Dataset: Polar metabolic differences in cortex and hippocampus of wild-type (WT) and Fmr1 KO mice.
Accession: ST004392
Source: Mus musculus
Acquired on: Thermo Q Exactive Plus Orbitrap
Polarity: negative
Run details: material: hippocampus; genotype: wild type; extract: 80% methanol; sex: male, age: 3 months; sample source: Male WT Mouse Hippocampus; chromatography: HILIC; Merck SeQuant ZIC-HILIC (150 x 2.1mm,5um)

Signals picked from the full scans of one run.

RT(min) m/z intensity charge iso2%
5.40 259.082 4.1e4 - -
5.42 288.986 4.3e5 - -
5.42 342.567 7.7e4 - -
5.42 291.089 7.4e4 1 -
5.42 272.972 5.9e4 - -
5.42 211.008 4.9e4 - -
5.45 71.012 3.2e5 - -
5.45 387.077 4.5e4 - -
5.47 129.018 3.2e5 - -
5.47 131.035 2.5e5 - -
5.47 157.051 1.7e5 - -
5.47 193.071 1.5e5 - -
5.47 287.990 1.3e5 - -
5.47 217.035 1.2e5 - -
5.47 931.496 1.1e5 - -
5.47 425.094 8.0e4 - -
5.47 267.110 6.4e4 - -
5.47 227.104 4.6e4 - -
5.47 157.119 4.4e4 - -
5.47 260.083 4.3e4 - -
5.49 169.097 1.3e5 - -
5.49 161.045 8.1e4 - -
5.49 919.487 6.5e4 - -
5.49 916.472 6.4e4 - -
5.49 290.983 5.3e4 - -
5.49 157.126 5.1e4 - -
5.50 261.079 1.4e5 - -
5.50 364.095 1.0e5 - -
5.52 103.039 3.8e5 - -
5.52 365.091 3.7e5 1 2
5.52 461.079 9.1e4 1 -
5.52 91.030 7.3e4 - -
5.52 167.057 5.1e4 - -
5.54 89.032 2.9e5 - -
5.54 196.072 1.2e5 - -
5.54 233.083 1.2e5 - -
5.54 154.946 5.4e4 - -
5.54 492.172 4.8e4 1 -
5.56 235.039 1.1e5 1 -
5.56 217.052 6.6e4 - -
5.56 168.049 4.8e4 - -
5.56 614.788 4.2e4 - -
5.56 113.034 4.1e4 - -
5.57 281.089 6.3e4 - -
5.59 148.043 3.4e5 - -
5.59 89.033 1.1e5 - -
5.59 307.105 6.7e4 - -
5.59 81.044 6.0e4 - -
5.59 124.050 5.3e4 - -
5.61 129.037 1.9e5 - -
5.61 83.024 1.8e5 - -
5.61 123.055 7.4e4 - -
5.61 470.189 6.6e4 - -
5.61 131.070 4.6e4 - -
5.61 306.058 4.1e4 - -
5.61 151.039 4.0e4 - -
5.62 247.063 1.1e5 - -
5.64 143.107 3.3e5 1 -
5.64 145.051 2.1e5 - -
5.64 131.035 1.8e5 - -
5.64 130.040 1.3e5 - -
5.64 120.055 1.3e5 - -
5.64 121.051 1.2e5 - -
5.64 148.051 1.2e5 - -
5.64 118.040 1.1e5 - -
5.64 105.045 9.6e4 - -
5.64 133.051 8.6e4 - -
5.64 150.066 6.7e4 - -
5.64 187.061 5.1e4 - -
5.64 760.253 4.8e4 - -
5.64 146.071 4.2e4 - -
5.66 129.018 3.7e5 1 -
5.66 231.098 7.3e4 1 13
5.66 738.271 5.9e4 - -
5.68 135.035 5.2e4 - -
5.68 847.200 4.5e4 - -
5.69 323.118 4.1e4 - -
5.71 305.029 9.3e4 - -
5.71 89.030 8.6e4 - -
5.71 135.024 4.9e4 - -
5.71 189.131 4.3e4 - -
5.73 289.056 4.4e5 - -
5.73 143.107 3.5e5 - -
5.73 478.162 1.0e5 - -
5.73 267.054 8.6e4 - -
5.73 176.056 4.9e4 - -
5.76 543.140 2.9e5 - -
5.76 322.114 2.8e5 - -
5.76 396.116 8.2e4 - -
5.76 182.048 5.9e4 - -
5.76 803.237 5.7e4 - -
5.76 287.125 4.4e4 - -
5.76 557.137 4.3e5 - -
5.76 237.091 1.7e5 - -
5.76 542.144 8.3e4 - -
5.76 590.196 6.1e4 - -
5.78 129.018 4.1e5 - -
5.78 573.111 7.5e4 - -
5.78 290.059 4.6e4 - -
5.78 279.054 6.7e4 - -
